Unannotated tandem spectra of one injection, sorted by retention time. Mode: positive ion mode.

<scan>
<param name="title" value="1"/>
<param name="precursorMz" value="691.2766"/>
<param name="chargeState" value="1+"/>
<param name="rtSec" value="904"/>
<mz>87.049 102.052 103.040 104.074 132.987 147.112 168.069 170.216 171.063 184.019 196.010 396.853 458.176 485.299 504.096 507.248 644.209 644.568 645.114 645.426 662.226 674.526</mz>
<int>195 260 129 303 171 171 181 145 165 397 143 123 126 150 123 333 985 129 444 1000 299 213</int>
</scan>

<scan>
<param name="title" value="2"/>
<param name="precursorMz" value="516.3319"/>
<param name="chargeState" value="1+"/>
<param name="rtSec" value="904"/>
<mz>71.017 85.107 86.087 87.073 89.108 102.129 103.021 119.013 121.125 133.046 146.993 163.129 165.058 247.221 291.287 311.293 315.209 349.295 373.238 456.839 457.280 481.386</mz>
<int>36 28 72 26 33 83 117 39 32 33 103 28 39 56 57 63 32 30 40 25 1000 56</int>
</scan>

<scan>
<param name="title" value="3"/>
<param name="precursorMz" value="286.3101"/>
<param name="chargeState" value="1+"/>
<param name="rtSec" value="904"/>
<mz>54.959 56.987 62.037 69.025 71.039 80.886 83.053 85.022 86.031 93.100 95.011 97.135 109.054 111.117 123.066 135.032 145.083 152.970 200.923 201.237 268.230 269.168</mz>
<int>141 332 53 259 177 40 284 121 57 35 80 242 48 94 36 49 51 37 120 88 1000 59</int>
</scan>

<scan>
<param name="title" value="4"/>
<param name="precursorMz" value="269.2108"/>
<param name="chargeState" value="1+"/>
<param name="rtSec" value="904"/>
<mz>54.896 56.939 69.039 71.042 81.046 83.114 85.021 95.074 97.110 98.984 107.070 109.061 111.108 121.124 123.011 135.014 137.156 149.034 199.061 213.054 227.091 251.206</mz>
<int>385 204 220 96 187 186 82 189 131 1000 75 181 96 84 81 74 81 72 72 151 82 93</int>
</scan>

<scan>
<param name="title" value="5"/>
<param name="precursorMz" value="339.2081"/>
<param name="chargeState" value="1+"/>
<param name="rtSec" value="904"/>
<mz>54.970 57.086 67.048 68.991 71.026 81.053 83.076 85.063 93.017 95.063 107.134 109.075 111.049 121.040 123.082 135.106 149.056 227.099 247.294 265.200 283.157 321.197</mz>
<int>150 457 143 427 131 286 383 100 91 365 67 208 134 208 112 152 103 172 71 92 1000 146</int>
</scan>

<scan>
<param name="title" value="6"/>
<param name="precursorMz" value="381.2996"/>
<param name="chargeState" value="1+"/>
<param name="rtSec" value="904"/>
<mz>56.956 68.912 70.983 81.033 83.038 95.086 97.034 109.067 119.062 121.043 123.064 124.994 133.065 135.138 137.035 165.096 197.035 213.112 323.195 327.180 347.166 365.362</mz>
<int>320 225 230 246 376 579 210 521 1000 310 220 184 197 167 216 241 526 276 247 577 200 311</int>
</scan>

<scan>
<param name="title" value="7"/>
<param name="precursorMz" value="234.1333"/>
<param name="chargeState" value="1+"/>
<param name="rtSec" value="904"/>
<mz>54.929 57.008 68.972 70.998 80.927 83.083 84.020 95.073 99.073 101.038 111.096 121.995 129.074 147.083 155.019 172.991 177.954 192.194 199.229 206.042 217.102 218.902</mz>
<int>163 145 51 87 57 165 71 82 54 189 600 89 157 80 919 1000 56 52 90 52 997 74</int>
</scan>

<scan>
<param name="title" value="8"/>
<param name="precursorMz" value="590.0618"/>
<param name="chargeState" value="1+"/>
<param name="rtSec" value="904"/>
<mz>71.080 87.086 89.052 90.009 114.057 130.077 131.028 132.022 133.124 134.082 135.046 165.053 177.079 178.004 247.133 248.155 291.212 292.259 293.266 449.231 490.087 575.508</mz>
<int>563 61 425 119 1000 118 115 96 349 128 69 101 110 58 85 102 163 156 136 61 164 145</int>
</scan>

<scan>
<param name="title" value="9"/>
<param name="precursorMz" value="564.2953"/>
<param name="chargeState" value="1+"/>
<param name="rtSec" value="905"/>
<mz>60.913 61.984 68.986 83.016 97.032 104.078 111.075 119.097 129.035 133.022 135.075 136.075 137.061 251.047 263.187 279.175 413.066 505.272 547.320</mz>
<int>50 116 13 11 12 268 41 1000 50 137 20 81 18 11 14 114 39 23 57</int>
</scan>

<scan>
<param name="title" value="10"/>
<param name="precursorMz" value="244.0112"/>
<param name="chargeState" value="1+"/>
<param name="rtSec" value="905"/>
<mz>55.030 57.005 68.919 73.040 81.034 83.028 84.990 94.984 102.050 111.883 121.112 129.915 132.081 142.041 144.912 157.928 159.998 170.057 188.166 213.960 215.894 226.087</mz>
<int>940 120 68 266 98 1000 76 101 81 109 79 72 114 63 62 68 440 83 136 65 114 244</int>
</scan>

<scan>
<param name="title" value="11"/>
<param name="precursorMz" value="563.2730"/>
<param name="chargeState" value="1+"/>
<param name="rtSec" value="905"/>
<mz>58.999 72.906 81.083 87.014 104.122 109.097 117.024 121.042 123.039 124.053 132.975 136.055 136.967 162.018 183.926 218.189 330.262 450.325 469.231 505.500 545.067 545.461</mz>
<int>65 17 16 42 37 15 28 28 97 130 117 1000 16 50 17 55 17 20 20 15 50 28</int>
</scan>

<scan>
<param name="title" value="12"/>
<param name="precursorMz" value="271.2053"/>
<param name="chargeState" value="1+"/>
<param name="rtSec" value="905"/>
<mz>54.927 56.952 69.021 70.996 81.015 83.064 85.029 95.071 97.038 109.092 121.054 123.035 147.028 159.029 173.135 187.053 197.124 211.104 215.126 225.185 229.079 253.126</mz>
<int>389 975 754 825 759 617 396 1000 403 950 482 721 418 550 388 472 782 489 555 404 733 559</int>
</scan>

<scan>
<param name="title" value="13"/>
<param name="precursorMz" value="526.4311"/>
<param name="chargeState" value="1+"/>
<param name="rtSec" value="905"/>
<mz>61.985 67.064 70.996 79.037 81.095 86.110 89.023 93.050 105.059 119.078 124.989 131.076 133.079 145.047 162.940 181.059 184.037 227.165 354.358 385.226 467.281 509.383</mz>
<int>152 72 91 93 67 605 132 91 70 95 167 86 180 71 101 258 67 208 122 1000 77 67</int>
</scan>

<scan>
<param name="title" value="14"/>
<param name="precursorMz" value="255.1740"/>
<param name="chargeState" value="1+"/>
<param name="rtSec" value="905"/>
<mz>54.995 56.991 68.967 71.003 81.046 83.017 93.069 95.033 97.056 109.066 111.081 131.167 135.087 143.031 157.118 171.077 173.062 185.063 195.057 199.095 213.171 237.218</mz>
<int>204 429 268 169 167 214 89 229 184 193 125 94 128 113 226 195 144 125 191 1000 174 113</int>
</scan>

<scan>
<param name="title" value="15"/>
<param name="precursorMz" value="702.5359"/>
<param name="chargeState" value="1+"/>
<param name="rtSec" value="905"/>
<mz>70.993 72.033 73.067 85.109 86.103 87.008 89.096 104.086 117.119 125.094 133.056 176.954 184.085 227.176 295.131 299.088 314.956 508.342 567.207 567.535 685.381 686.448</mz>
<int>395 101 99 200 118 127 732 219 105 141 749 443 1000 94 106 96 170 304 132 139 179 166</int>
</scan>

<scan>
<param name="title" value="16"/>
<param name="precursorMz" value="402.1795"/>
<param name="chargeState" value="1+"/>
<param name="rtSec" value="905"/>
<mz>89.038 91.113 93.072 100.021 121.079 128.991 133.108 149.024 156.942 165.030 185.055 209.070 221.111 222.071 225.041 225.991 226.990 239.132 240.068 296.073 299.098 299.958</mz>
<int>445 63 120 81 1000 129 230 145 80 328 174 68 93 126 175 240 59 109 132 212 63 97</int>
</scan>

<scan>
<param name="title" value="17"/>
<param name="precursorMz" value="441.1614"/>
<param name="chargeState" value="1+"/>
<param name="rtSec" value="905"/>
<mz>57.019 71.073 89.049 97.051 99.048 119.046 121.024 127.091 133.126 135.014 165.002 181.026 199.046 209.130 227.178 247.162 291.140 315.104 325.268 352.173 381.261 423.338</mz>
<int>94 294 486 65 1000 157 338 66 403 74 326 135 140 90 69 120 122 171 148 365 164 80</int>
</scan>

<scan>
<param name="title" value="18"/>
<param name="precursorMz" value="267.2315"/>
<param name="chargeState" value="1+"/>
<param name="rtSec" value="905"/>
<mz>56.952 66.960 68.975 71.015 81.034 82.993 95.038 97.134 98.973 107.148 109.074 111.114 121.147 123.050 133.015 135.070 137.060 151.067 197.106 211.112 225.093 249.171</mz>
<int>1000 347 657 386 645 533 855 424 419 281 607 298 297 499 337 288 298 300 351 350 478 567</int>
</scan>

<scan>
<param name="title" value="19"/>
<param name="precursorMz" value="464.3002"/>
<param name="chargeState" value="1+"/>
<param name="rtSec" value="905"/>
<mz>56.969 71.081 73.046 85.089 91.044 102.020 109.132 123.086 149.036 151.053 155.046 166.996 171.078 184.086 202.055 225.013 343.007 358.992 360.003 360.948 431.065 447.245</mz>
<int>48 147 164 78 105 87 57 75 174 65 752 133 58 69 74 83 213 244 225 1000 448 50</int>
</scan>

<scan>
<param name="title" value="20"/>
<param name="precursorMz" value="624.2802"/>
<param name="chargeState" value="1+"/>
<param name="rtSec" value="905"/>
<mz>72.997 91.010 104.108 148.935 167.061 184.105 221.079 225.029 227.028 239.043 281.149 285.017 295.085 299.078 313.067 355.021 358.904 369.190 507.354 512.240 566.341 568.282</mz>
<int>93 72 202 205 213 39 753 831 118 1000 115 36 681 477 109 66 50 365 402 33 141 29</int>
</scan>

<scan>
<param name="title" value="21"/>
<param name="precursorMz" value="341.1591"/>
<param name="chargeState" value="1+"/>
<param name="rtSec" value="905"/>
<mz>54.925 57.021 66.972 69.053 70.981 72.986 81.043 91.120 97.065 99.109 109.023 123.154 133.062 135.067 173.100 176.987 281.268 285.209 299.270 305.350 323.112 324.914</mz>
<int>110 103 57 88 89 1000 72 854 83 542 83 78 72 67 56 72 77 153 45 45 107 333</int>
</scan>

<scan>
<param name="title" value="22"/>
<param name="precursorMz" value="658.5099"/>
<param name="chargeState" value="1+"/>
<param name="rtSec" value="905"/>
<mz>71.073 85.058 86.112 90.060 111.125 117.080 131.025 133.039 134.179 174.817 177.102 273.230 359.215 389.096 442.693 501.083 525.479 552.963 586.290 624.171 627.277 642.443</mz>
<int>222 167 92 131 67 162 107 1000 220 68 271 66 78 65 75 62 63 74 147 84 83 320</int>
</scan>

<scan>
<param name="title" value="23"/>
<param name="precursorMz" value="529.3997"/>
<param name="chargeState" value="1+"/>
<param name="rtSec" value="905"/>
<mz>57.040 70.995 85.114 87.041 89.054 104.124 121.126 133.074 135.110 147.042 149.090 163.114 165.058 177.135 184.013 191.107 209.057 247.217 273.064 291.227 403.210 511.453</mz>
<int>49 266 202 116 1000 105 371 762 40 139 74 61 380 197 490 40 137 440 40 625 92 38</int>
</scan>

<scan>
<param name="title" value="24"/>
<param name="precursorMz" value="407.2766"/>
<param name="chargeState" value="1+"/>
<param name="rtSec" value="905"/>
<mz>56.971 68.950 71.076 81.081 83.120 89.082 95.040 108.914 111.075 123.073 133.014 149.081 151.145 239.104 303.251 333.215 347.312 351.262 361.235 365.108 371.290 389.225</mz>
<int>433 170 418 188 230 1000 260 183 204 216 767 300 175 297 181 260 164 494 252 199 219 490</int>
</scan>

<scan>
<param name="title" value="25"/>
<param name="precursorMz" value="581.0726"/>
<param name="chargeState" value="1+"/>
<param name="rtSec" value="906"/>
<mz>60.910 102.135 104.022 118.972 123.134 133.030 134.037 164.982 197.079 222.953 258.980 336.999 393.094 411.176 469.094 521.230 522.032 522.449 525.211 563.486 563.991 564.445</mz>
<int>90 15 1000 20 13 26 18 12 25 19 10 33 39 11 54 17 25 17 254 40 149 19</int>
</scan>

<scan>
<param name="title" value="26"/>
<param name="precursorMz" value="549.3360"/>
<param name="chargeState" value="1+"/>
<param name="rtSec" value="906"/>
<mz>86.053 87.108 89.076 104.131 119.153 133.063 134.030 184.065 185.080 292.189 532.350</mz>
<int>25 11 20 11 12 17 10 1000 240 11 11</int>
</scan>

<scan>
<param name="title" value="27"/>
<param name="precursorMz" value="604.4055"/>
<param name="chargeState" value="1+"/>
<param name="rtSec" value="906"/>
<mz>70.988 85.027 85.976 87.014 102.110 102.950 104.142 120.972 123.123 133.105 165.022 176.992 184.159 191.059 247.167 291.216 319.162 443.166 502.317 558.312 586.349 604.399</mz>
<int>208 103 131 143 76 400 1000 81 74 207 162 78 236 100 181 246 154 83 306 216 92 594</int>
</scan>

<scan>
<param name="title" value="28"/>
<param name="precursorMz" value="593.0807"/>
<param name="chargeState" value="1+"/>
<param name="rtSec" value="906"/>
<mz>71.062 72.036 85.066 87.066 89.032 90.056 91.034 114.053 114.972 121.067 131.127 132.122 133.113 134.011 135.060 164.993 166.006 184.090 291.291 292.334 450.211 576.395</mz>
<int>573 204 128 121 430 174 128 1000 534 150 120 135 488 174 159 109 108 163 116 292 147 239</int>
</scan>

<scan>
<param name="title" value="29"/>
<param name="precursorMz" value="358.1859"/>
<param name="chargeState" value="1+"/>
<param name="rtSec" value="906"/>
<mz>54.933 57.007 72.926 81.035 88.950 91.033 93.084 94.987 99.049 99.941 121.056 123.115 133.026 147.010 165.030 177.186 237.957 269.190 270.094 299.161 303.112 341.160</mz>
<int>93 72 67 68 312 80 116 92 1000 396 704 99 132 64 228 59 75 83 129 79 95 200</int>
</scan>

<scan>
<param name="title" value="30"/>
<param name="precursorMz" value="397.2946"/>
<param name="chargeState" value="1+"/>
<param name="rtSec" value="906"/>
<mz>56.916 69.052 80.948 83.048 84.042 85.049 87.070 88.991 94.985 97.010 113.123 119.068 120.059 121.093 123.126 133.071 135.119 149.084 165.066 246.087 300.137 381.243</mz>
<int>534 315 337 372 240 1000 387 292 460 501 469 428 320 408 468 449 237 392 235 282 289 358</int>
</scan>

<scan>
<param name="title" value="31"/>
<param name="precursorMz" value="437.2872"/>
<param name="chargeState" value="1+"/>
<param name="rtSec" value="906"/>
<mz>61.980 71.067 81.047 89.050 102.059 103.004 120.988 123.031 133.035 149.138 183.997 194.967 227.251 235.052 239.185 281.218 298.183 338.346 378.280 382.139 402.257 421.389</mz>
<int>26 46 27 58 57 47 25 35 74 37 54 21 569 24 51 285 172 1000 53 51 46 35</int>
</scan>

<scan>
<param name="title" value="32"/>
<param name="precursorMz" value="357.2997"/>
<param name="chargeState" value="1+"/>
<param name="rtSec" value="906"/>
<mz>56.925 69.011 73.016 81.020 82.937 91.049 95.032 97.107 98.998 109.037 115.022 121.153 123.152 149.117 247.188 250.007 265.281 283.345 286.969 301.130 338.963 339.324</mz>
<int>476 219 775 399 234 826 283 372 264 540 223 351 420 247 281 223 219 277 1000 465 422 472</int>
</scan>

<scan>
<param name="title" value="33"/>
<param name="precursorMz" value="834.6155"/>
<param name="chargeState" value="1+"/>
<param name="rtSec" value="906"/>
<mz>71.058 73.059 85.037 89.006 104.121 111.070 116.990 133.118 147.027 177.063 184.000 227.052 239.064 284.880 355.200 483.149 556.324 563.533 604.669 614.373 693.037 797.663</mz>
<int>205 167 386 954 284 223 447 1000 233 284 793 143 148 233 223 408 140 142 149 156 203 140</int>
</scan>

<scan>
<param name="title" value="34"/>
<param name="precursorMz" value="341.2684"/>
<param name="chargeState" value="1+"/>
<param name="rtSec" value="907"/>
<mz>54.952 56.957 66.988 69.009 71.068 73.009 80.945 83.002 85.083 91.031 97.117 99.041 111.000 121.045 123.162 176.954 193.064 229.058 285.149 305.164 323.228 325.054</mz>
<int>174 138 93 180 130 1000 137 94 94 814 99 876 114 75 91 70 73 92 240 93 236 427</int>
</scan>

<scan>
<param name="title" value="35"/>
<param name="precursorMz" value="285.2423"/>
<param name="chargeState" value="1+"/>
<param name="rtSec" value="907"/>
<mz>55.014 57.031 66.991 69.056 71.000 81.029 83.048 84.058 85.047 92.990 95.038 98.989 109.077 121.096 123.035 143.148 144.099 159.892 160.944 211.062 267.121 268.942</mz>
<int>374 1000 455 605 464 425 589 332 431 576 642 574 633 578 320 409 403 529 411 328 674 569</int>
</scan>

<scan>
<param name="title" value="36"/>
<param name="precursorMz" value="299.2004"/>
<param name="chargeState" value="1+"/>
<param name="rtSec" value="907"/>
<mz>56.918 67.088 69.025 71.018 81.041 85.100 95.058 97.132 109.120 111.137 112.955 121.089 123.103 135.079 137.139 149.026 163.143 165.166 175.072 235.217 253.157 281.174</mz>
<int>763 324 898 493 682 451 1000 911 835 437 233 231 470 240 284 202 221 197 188 190 367 489</int>
</scan>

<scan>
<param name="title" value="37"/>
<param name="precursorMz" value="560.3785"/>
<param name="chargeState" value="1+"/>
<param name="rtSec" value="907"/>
<mz>71.075 85.074 86.068 87.005 89.055 103.034 121.050 132.980 147.096 163.022 165.013 184.078 191.069 209.070 235.125 247.249 291.222 359.166 417.290 485.377 501.274 525.358</mz>
<int>277 200 180 234 297 1000 151 388 286 132 314 527 244 162 132 369 708 253 182 194 495 256</int>
</scan>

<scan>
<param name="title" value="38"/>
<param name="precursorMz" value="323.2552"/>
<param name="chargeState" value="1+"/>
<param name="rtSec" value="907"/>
<mz>57.021 69.063 70.996 81.007 83.060 85.035 86.110 95.029 99.110 105.049 109.057 111.054 119.124 121.075 123.148 135.125 148.983 161.070 163.040 211.066 267.183 305.148</mz>
<int>234 120 161 150 95 140 92 209 189 95 208 93 110 83 237 128 154 104 75 229 1000 116</int>
</scan>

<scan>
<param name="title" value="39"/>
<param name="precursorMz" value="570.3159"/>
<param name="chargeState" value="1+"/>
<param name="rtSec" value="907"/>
<mz>71.030 85.082 87.113 89.064 133.063 146.929 177.076 184.032 185.085 205.223 227.157 271.271 365.244 371.258 387.302 465.264 499.397 502.444 511.248 524.488 552.371 553.369</mz>
<int>86 77 19 169 164 604 52 1000 36 28 49 23 167 49 123 161 29 29 509 20 56 51</int>
</scan>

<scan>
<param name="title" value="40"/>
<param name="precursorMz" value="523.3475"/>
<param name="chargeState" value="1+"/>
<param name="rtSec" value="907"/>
<mz>60.048 105.085 106.110 107.127 124.955 184.032 185.073 186.041 187.048 259.002 260.123 338.296 339.343 340.244 446.254 503.367 505.368 523.342</mz>
<int>29 495 165 34 13 1000 531 626 143 18 26 16 22 23 20 19 304 757</int>
</scan>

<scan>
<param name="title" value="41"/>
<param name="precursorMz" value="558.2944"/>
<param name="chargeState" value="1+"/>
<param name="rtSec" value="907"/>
<mz>59.995 70.989 86.085 89.057 90.094 133.008 133.920 162.828 177.069 184.154 240.154 283.183 375.287 394.198 482.201 498.729 499.217 558.297</mz>
<int>18 19 284 42 11 31 10 15 22 15 10 13 12 13 13 26 1000 443</int>
</scan>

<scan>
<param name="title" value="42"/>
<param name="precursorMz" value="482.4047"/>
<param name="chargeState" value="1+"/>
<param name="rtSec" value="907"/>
<mz>56.958 60.016 71.101 85.046 86.000 89.083 104.082 124.967 133.021 177.124 184.078 195.206 227.173 258.096 299.279 405.287 464.372 465.335</mz>
<int>18 18 24 18 45 35 532 10 36 15 1000 12 232 18 34 13 140 16</int>
</scan>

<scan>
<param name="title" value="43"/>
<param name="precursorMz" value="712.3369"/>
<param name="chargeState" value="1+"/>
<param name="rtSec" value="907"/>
<mz>84.056 104.142 184.031 202.945 293.166 317.026 383.291 393.101 426.082 483.122 523.118 523.455 553.416 576.494 579.215 579.669 609.270 635.342 636.017 644.381 653.501 695.296</mz>
<int>18 29 29 19 20 32 19 22 20 38 148 49 22 20 827 49 45 1000 27 33 33 33</int>
</scan>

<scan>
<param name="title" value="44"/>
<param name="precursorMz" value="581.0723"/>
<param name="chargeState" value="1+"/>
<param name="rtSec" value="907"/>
<mz>60.919 61.987 86.076 104.141 105.072 129.102 183.952 284.892 291.974 325.031 343.125 382.273 399.177 401.181 441.138 452.355 521.118 522.131 523.321 526.107 564.230 565.132</mz>
<int>24 76 78 1000 104 22 68 27 28 26 116 63 52 35 24 46 26 31 332 54 49 47</int>
</scan>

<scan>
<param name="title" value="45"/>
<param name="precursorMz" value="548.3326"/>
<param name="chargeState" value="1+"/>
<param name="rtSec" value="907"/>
<mz>73.030 91.076 104.059 119.034 133.062 149.024 167.046 184.098 185.031 186.045 221.138 223.083 224.960 226.957 239.046 281.064 284.970 295.129 299.063 313.079 355.026 369.149</mz>
<int>68 62 59 68 30 222 195 866 313 225 784 29 550 67 1000 93 37 388 397 113 77 346</int>
</scan>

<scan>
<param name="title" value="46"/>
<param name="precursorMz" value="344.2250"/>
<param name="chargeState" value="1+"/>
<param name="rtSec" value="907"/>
<mz>56.917 73.037 83.065 91.022 93.082 97.015 99.024 104.968 123.083 137.044 149.075 162.975 187.141 199.032 213.066 227.111 231.117 240.193 282.297 283.274 287.105 325.237</mz>
<int>361 198 115 288 104 112 110 305 124 230 180 481 1000 104 201 104 334 160 207 165 211 230</int>
</scan>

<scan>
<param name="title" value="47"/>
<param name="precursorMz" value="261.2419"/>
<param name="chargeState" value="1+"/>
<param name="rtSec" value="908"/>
<mz>56.910 69.028 70.960 81.021 85.098 95.051 107.110 109.032 120.972 131.087 133.063 145.112 149.096 158.964 159.928 163.018 177.157 187.191 201.167 205.158 219.147 243.247</mz>
<int>1000 74 152 64 76 104 77 69 95 80 83 115 274 70 91 235 73 82 98 426 222 157</int>
</scan>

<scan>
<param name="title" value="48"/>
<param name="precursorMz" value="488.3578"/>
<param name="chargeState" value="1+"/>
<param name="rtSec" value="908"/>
<mz>74.073 85.091 89.010 104.105 119.045 121.112 123.104 127.094 133.022 135.046 165.020 177.059 233.023 277.029 331.188 347.184 348.138 388.371 423.190 429.311 470.240 471.398</mz>
<int>327 84 186 175 411 87 74 113 315 181 119 75 144 182 94 78 77 1000 82 102 115 82</int>
</scan>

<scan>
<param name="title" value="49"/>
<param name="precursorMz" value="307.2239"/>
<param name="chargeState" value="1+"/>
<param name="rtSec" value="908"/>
<mz>56.937 58.894 67.037 68.944 71.071 81.011 83.015 95.097 97.111 107.037 109.069 121.046 123.106 133.039 149.086 151.123 161.113 163.077 213.130 231.131 247.167 289.235</mz>
<int>358 316 317 262 253 448 248 738 331 265 398 1000 485 349 483 239 240 278 326 251 498 625</int>
</scan>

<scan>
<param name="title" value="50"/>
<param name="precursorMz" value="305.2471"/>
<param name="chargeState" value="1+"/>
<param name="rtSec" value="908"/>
<mz>54.946 56.981 69.049 70.996 82.982 99.011 111.096 113.029 116.945 123.088 141.920 143.036 150.959 161.080 175.021 199.153 202.227 214.973 231.239 244.162 258.159 287.151</mz>
<int>48 20 457 28 26 44 1000 40 15 20 14 27 18 17 18 68 16 20 15 37 20 23</int>
</scan>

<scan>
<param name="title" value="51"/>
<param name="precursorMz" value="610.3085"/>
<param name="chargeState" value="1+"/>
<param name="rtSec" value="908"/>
<mz>72.938 86.095 91.058 104.093 146.899 149.032 167.032 184.020 221.045 239.113 284.969 298.833 299.217 337.343 355.014 414.970 461.153 461.510 483.285 483.999 489.104 542.365</mz>
<int>27 58 23 585 37 22 28 34 71 76 65 26 71 28 366 23 78 18 1000 44 21 645</int>
</scan>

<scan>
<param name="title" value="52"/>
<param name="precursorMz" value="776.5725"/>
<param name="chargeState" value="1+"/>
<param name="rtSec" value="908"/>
<mz>71.039 85.031 86.906 89.028 104.031 133.125 149.026 159.011 171.009 177.124 183.994 221.140 228.086 257.183 328.296 334.676 357.165 398.297 482.339 517.144 593.584 758.461</mz>
<int>70 116 92 813 155 1000 110 70 100 398 351 82 153 74 136 104 73 74 92 78 81 81</int>
</scan>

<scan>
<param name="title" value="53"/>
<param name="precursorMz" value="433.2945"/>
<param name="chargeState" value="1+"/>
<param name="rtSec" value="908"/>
<mz>57.061 68.933 71.010 80.986 83.023 85.030 91.050 99.047 111.098 117.116 119.020 120.096 123.157 132.922 135.073 136.049 149.047 165.000 356.285 377.197 398.185 415.137</mz>
<int>129 34 115 58 75 104 57 51 34 74 1000 415 107 37 218 139 163 35 35 209 132 33</int>
</scan>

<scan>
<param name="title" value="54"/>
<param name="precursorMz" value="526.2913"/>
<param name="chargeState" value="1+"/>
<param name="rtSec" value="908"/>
<mz>57.082 61.910 71.049 80.966 86.121 89.067 91.065 100.108 104.041 133.039 145.057 177.171 181.041 184.027 227.152 327.113 354.254 385.269 467.232 476.365 508.242 509.372</mz>
<int>82 167 133 69 289 180 95 117 365 361 85 83 127 105 167 99 78 1000 559 77 72 113</int>
</scan>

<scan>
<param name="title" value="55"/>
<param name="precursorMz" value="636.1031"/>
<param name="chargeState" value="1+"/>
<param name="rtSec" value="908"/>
<mz>69.038 71.038 79.054 89.040 89.981 96.124 96.990 114.143 133.073 134.077 140.053 157.953 184.065 247.179 291.198 292.244 293.179 574.094 580.154 600.139 618.070 619.323</mz>
<int>143 97 145 287 76 596 204 1000 267 121 163 102 116 68 114 125 106 63 134 147 142 56</int>
</scan>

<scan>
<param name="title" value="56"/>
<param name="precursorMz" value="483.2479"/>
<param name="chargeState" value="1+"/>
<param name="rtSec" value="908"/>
<mz>67.000 69.020 81.059 83.117 95.074 97.090 104.142 105.108 109.135 123.103 147.082 176.995 184.084 185.079 337.350 359.291 439.283 465.344</mz>
<int>29 25 53 25 46 22 202 57 25 32 1000 53 287 93 715 107 193 69</int>
</scan>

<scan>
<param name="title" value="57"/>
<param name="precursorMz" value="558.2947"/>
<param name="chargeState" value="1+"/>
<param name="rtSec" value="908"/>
<mz>86.042 87.102 89.010 133.124 146.916 162.961 177.055 184.079 201.016 284.058 313.791 483.124 499.167 499.590 500.255 505.957 513.928 517.236 523.436 541.079 542.149 542.468</mz>
<int>287 106 30 30 19 45 19 36 19 23 30 43 148 22 1000 25 20 29 20 55 28 32</int>
</scan>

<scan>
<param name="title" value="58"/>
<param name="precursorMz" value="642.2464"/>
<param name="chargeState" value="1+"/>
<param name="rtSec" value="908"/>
<mz>86.095 102.122 104.020 147.012 166.855 184.127 206.013 225.951 288.943 299.108 306.017 337.193 345.982 481.228 502.361 502.887 503.193 512.109 521.128 530.096 586.193 624.249</mz>
<int>314 132 1000 100 114 239 114 777 341 191 452 104 92 372 574 97 233 108 156 161 321 532</int>
</scan>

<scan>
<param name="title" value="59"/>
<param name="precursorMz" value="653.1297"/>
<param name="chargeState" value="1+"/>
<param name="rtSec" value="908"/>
<mz>69.053 78.941 87.039 97.013 104.078 114.105 139.992 158.022 367.117 523.097 523.459 541.097 546.889 573.890 579.249 579.713 581.105 597.182 617.825 618.250 635.389 635.832</mz>
<int>97 103 385 168 82 1000 91 146 119 125 115 168 209 78 578 72 76 124 84 362 318 79</int>
</scan>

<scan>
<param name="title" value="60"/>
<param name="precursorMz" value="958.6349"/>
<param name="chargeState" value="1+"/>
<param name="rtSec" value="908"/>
<mz>86.032 104.112 105.099 123.144 216.048 227.248 343.032 400.895 438.350 460.251 483.087 484.194 485.088 486.700 541.953 542.267 653.153 756.897 787.562 839.596 855.312 893.863</mz>
<int>202 1000 100 120 137 101 124 160 104 101 367 213 227 110 128 981 146 110 156 117 157 110</int>
</scan>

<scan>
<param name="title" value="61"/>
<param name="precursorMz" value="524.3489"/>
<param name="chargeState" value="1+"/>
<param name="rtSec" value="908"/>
<mz>59.986 86.107 87.053 104.141 106.109 107.063 121.013 133.146 146.060 184.083 184.983 186.022 187.051 188.007 341.188 383.197 401.268 447.309 463.230 481.271 504.303 506.364</mz>
<int>33 92 62 1000 250 73 30 28 22 907 579 812 370 66 23 51 30 28 148 785 36 361</int>
</scan>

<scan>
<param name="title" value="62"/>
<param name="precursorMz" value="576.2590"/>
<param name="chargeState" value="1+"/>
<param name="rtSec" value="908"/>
<mz>86.073 87.020 104.076 131.121 133.116 159.037 165.015 184.134 225.063 254.992 263.102 272.081 280.862 282.138 295.007 313.962 337.164 379.000 379.342 393.065 517.217 520.154</mz>
<int>143 49 1000 66 81 139 44 272 45 62 39 78 39 236 39 169 92 56 71 141 129 114</int>
</scan>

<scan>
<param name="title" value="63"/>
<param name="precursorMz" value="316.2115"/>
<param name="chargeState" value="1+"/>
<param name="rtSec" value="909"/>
<mz>54.951 56.937 81.047 83.043 84.023 85.043 95.081 97.042 102.096 109.145 117.035 118.103 121.083 123.115 133.105 138.976 159.072 176.048 184.031 204.005 216.086 257.089</mz>
<int>82 144 141 101 70 140 108 78 363 82 272 111 99 229 75 74 166 266 74 124 1000 83</int>
</scan>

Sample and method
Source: Homo sapiens
MS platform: Orbitrap Eclipse
Sample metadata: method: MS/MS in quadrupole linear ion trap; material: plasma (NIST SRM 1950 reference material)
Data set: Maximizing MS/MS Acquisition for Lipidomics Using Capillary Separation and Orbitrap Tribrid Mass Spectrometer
